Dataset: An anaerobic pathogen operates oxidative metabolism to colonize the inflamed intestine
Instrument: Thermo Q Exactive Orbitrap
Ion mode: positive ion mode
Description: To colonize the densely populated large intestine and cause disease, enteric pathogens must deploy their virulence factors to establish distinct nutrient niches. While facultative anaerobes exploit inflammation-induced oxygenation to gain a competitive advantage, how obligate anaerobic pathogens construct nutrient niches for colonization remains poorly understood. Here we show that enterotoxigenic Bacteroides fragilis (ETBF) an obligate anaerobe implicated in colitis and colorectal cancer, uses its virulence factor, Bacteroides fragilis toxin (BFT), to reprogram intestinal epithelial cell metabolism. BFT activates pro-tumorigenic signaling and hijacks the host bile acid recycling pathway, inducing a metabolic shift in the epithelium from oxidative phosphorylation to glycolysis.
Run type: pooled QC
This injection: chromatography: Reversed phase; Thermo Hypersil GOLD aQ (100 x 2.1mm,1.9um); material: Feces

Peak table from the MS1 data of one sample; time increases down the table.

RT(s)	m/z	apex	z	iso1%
64	335.0638	2.4e6	-	-
64	264.1192	2.3e6	-	-
64	159.1129	2.1e6	-	-
64	203.1027	2.0e6	-	-
64	157.0609	1.9e6	-	-
64	335.1560	1.8e6	-	-
64	133.0739	1.7e6	-	-
64	376.1460	1.6e6	-	-
64	221.1134	1.6e6	-	-
64	180.0867	1.6e6	-	-
64	97.0287	1.5e6	-	-
64	244.1293	1.4e6	-	-
64	218.1251	1.4e6	-	-
64	163.0602	1.3e6	-	-
64	85.0289	1.3e6	-	-
64	212.1129	1.3e6	-	-
64	476.1611	1.3e6	-	-
64	303.2026	1.2e6	-	-
64	363.1144	1.2e6	-	-
64	434.1872	1.2e6	-	-
64	494.2096	1.2e6	-	-
64	195.0866	1.1e6	-	-
64	129.0659	1.1e6	-	-
64	208.6529	1.1e6	-	-
64	190.1188	1.1e6	-	-
64	278.0984	1.1e6	-	-
64	462.1817	1.1e6	-	-
64	192.0868	1.0e6	-	-
64	339.1399	9.2e5	-	-
64	390.1620	8.7e5	-	-
64	183.0865	8.4e5	-	-
64	273.1557	8.4e5	-	-
64	416.1775	8.2e5	-	-
64	402.1616	7.1e5	-	-
64	291.1552	5.9e5	-	-
64	226.0823	5.8e5	-	-
64	446.1874	5.2e5	-	-
64	201.0983	5.0e5	-	-
64	272.0878	5.0e5	-	-
64	270.1085	4.2e5	-	-
65	202.0710	2.7e6	-	-
65	205.1184	2.4e6	-	-
65	325.1130	2.3e6	-	-
65	249.1082	2.3e6	-	-
65	310.1764	2.1e6	-	-
65	173.0423	1.9e6	-	-
65	330.1399	1.9e6	-	-
65	174.1127	1.8e6	-	-
65	359.1560	1.8e6	-	-
65	333.1403	1.7e6	-	-
65	220.0817	1.6e6	-	-
65	306.0934	1.5e6	-	-
65	329.1567	1.5e6	-	-
65	260.1242	1.4e6	-	-
65	127.0390	1.1e6	-	-
65	144.0657	1.1e6	-	-
65	281.0802	1.0e6	-	-
65	375.2236	1.0e6	-	-
65	172.0717	1.0e6	-	-
65	181.1078	9.2e5	-	-
65	145.0497	8.3e5	-	-
65	261.1081	8.3e5	-	-
65	364.0985	8.2e5	-	-
65	252.1442	7.4e5	-	-
65	210.0975	7.4e5	-	-
65	291.1299	7.3e5	-	-
65	369.2133	6.6e5	-	-
65	196.0719	6.6e5	-	-
65	343.1236	6.5e5	-	-
65	217.0820	6.4e5	-	-
65	278.1345	5.2e5	-	-
65	304.1138	4.8e5	-	-
65	272.1242	4.0e5	-	-
65	279.1190	3.4e5	-	-
65	320.1450	2.7e6	-	-
65	143.0817	2.3e6	-	-
65	337.1603	2.1e6	-	-
65	201.0871	2.0e6	-	-
65	186.0762	1.9e6	-	-
65	351.1762	1.9e6	-	-
65	313.1141	1.8e6	-	-
65	342.1397	1.8e6	-	-
65	318.1296	1.7e6	-	-
65	448.1674	1.5e6	-	-
65	246.0608	1.5e6	-	-
65	245.1133	1.4e6	-	-
65	406.1569	1.2e6	-	-
65	228.0503	1.2e6	-	-
65	200.1395	1.2e6	-	-
65	322.1243	1.2e6	-	-
65	492.1931	1.1e6	-	-
65	238.1550	1.1e6	-	-
65	272.1349	1.0e6	-	-
65	391.1832	9.9e5	-	-
65	200.1032	9.8e5	-	-
65	206.1520	9.4e5	-	-
65	191.0486	9.4e5	-	-
65	330.1173	8.0e5	-	-
65	150.0771	7.8e5	-	-
65	239.1392	7.6e5	-	-
65	218.1026	7.3e5	-	-
65	379.1462	7.3e5	-	-
65	501.2059	7.3e5	-	-
65	288.1078	7.2e5	-	-
65	300.1290	7.0e5	-	-
65	247.1038	6.3e5	-	-
65	287.1243	5.9e5	-	-
65	267.1087	5.3e5	-	-
65	288.0829	5.3e5	-	-
65	286.1131	5.2e5	-	-
65	353.1556	5.2e5	-	-
65	223.0815	4.3e5	-	-
65	506.2093	4.2e5	-	-
66	391.1459	2.6e6	1	15
66	216.0981	2.6e6	-	-
66	114.0912	2.4e6	-	-
66	258.1449	1.7e6	-	-
66	434.1519	1.6e6	-	-
66	190.1438	1.4e6	-	-
66	508.2254	1.3e6	-	-
66	236.1493	1.2e6	-	-
66	170.0813	1.1e6	-	-
66	301.1424	1.1e6	-	-
66	356.1815	8.4e5	-	-
66	242.1024	8.1e5	-	-
66	211.0715	8.1e5	-	-
66	436.1677	7.6e5	-	-
66	238.0922	7.2e5	-	-
66	203.1139	5.6e5	-	-
66	99.0555	4.6e5	-	-
66	372.1876	4.1e5	-	-
67	144.1020	2.7e6	-	-
67	263.1237	2.6e6	-	-
67	242.1135	2.6e6	-	-
67	176.1282	2.2e6	-	-
67	407.1410	2.0e6	-	-
67	119.0833	1.9e6	-	-
67	217.1184	1.7e6	-	-
67	83.0496	1.6e6	-	-
67	154.0500	1.6e6	-	-
67	170.0925	1.4e6	-	-
67	338.1822	1.3e6	-	-
67	341.1818	1.3e6	-	-
67	334.1606	1.3e6	-	-
67	255.1451	1.3e6	-	-
67	188.1212	1.2e6	-	-
67	344.1556	1.2e6	-	-
67	361.2076	1.1e6	-	-
67	379.1821	1.1e6	-	-
67	374.2395	1.0e6	-	-
67	305.1455	9.9e5	-	-
67	82.0656	9.8e5	-	-
67	375.2350	8.6e5	-	-
67	464.1625	8.1e5	-	-
67	242.0958	7.6e5	-	-
67	232.1293	7.2e5	-	-
67	230.0773	6.8e5	-	-
67	202.6289	6.5e5	-	-
67	317.1091	6.5e5	-	-
67	74.0964	6.2e5	-	-
67	448.2042	6.2e5	-	-
67	384.1502	6.1e5	-	-
67	215.1027	6.1e5	-	-
67	298.1036	5.4e5	-	-
67	288.1191	5.2e5	-	-
67	474.1826	5.0e5	-	-
67	430.1929	4.9e5	-	-
67	191.1108	4.8e5	-	-
67	322.1609	4.8e5	-	-
67	133.0497	4.0e5	-	-
68	383.2287	2.3e6	-	-
68	361.1830	2.2e6	-	-
68	264.0715	1.9e6	-	-
68	192.1182	1.7e6	-	-
68	187.0715	1.7e6	-	-
68	184.0605	1.6e6	-	-
68	136.0619	1.6e6	-	-
68	278.1236	1.5e6	-	-
68	285.1082	1.5e6	-	-
68	204.0326	1.4e6	-	-
68	158.0925	1.3e6	-	-
68	268.1040	1.2e6	-	-
68	241.1294	1.2e6	-	-
68	370.1355	1.2e6	-	-
68	187.6236	1.1e6	-	-
68	360.1036	1.1e6	-	-
68	269.1608	9.2e5	-	-
68	274.1396	7.3e5	-	-
68	125.0710	7.3e5	-	-
68	420.1729	6.9e5	-	-
68	330.0932	6.5e5	-	-
68	172.1082	6.2e5	-	-
68	208.1182	4.5e5	-	-
68	319.1139	3.6e5	-	-
68	346.1609	3.3e5	-	-
69	305.1344	2.7e6	-	-
69	228.0980	2.3e6	-	-
69	259.1038	1.7e6	-	-
69	86.0969	1.4e6	-	-
69	336.1400	1.3e6	-	-
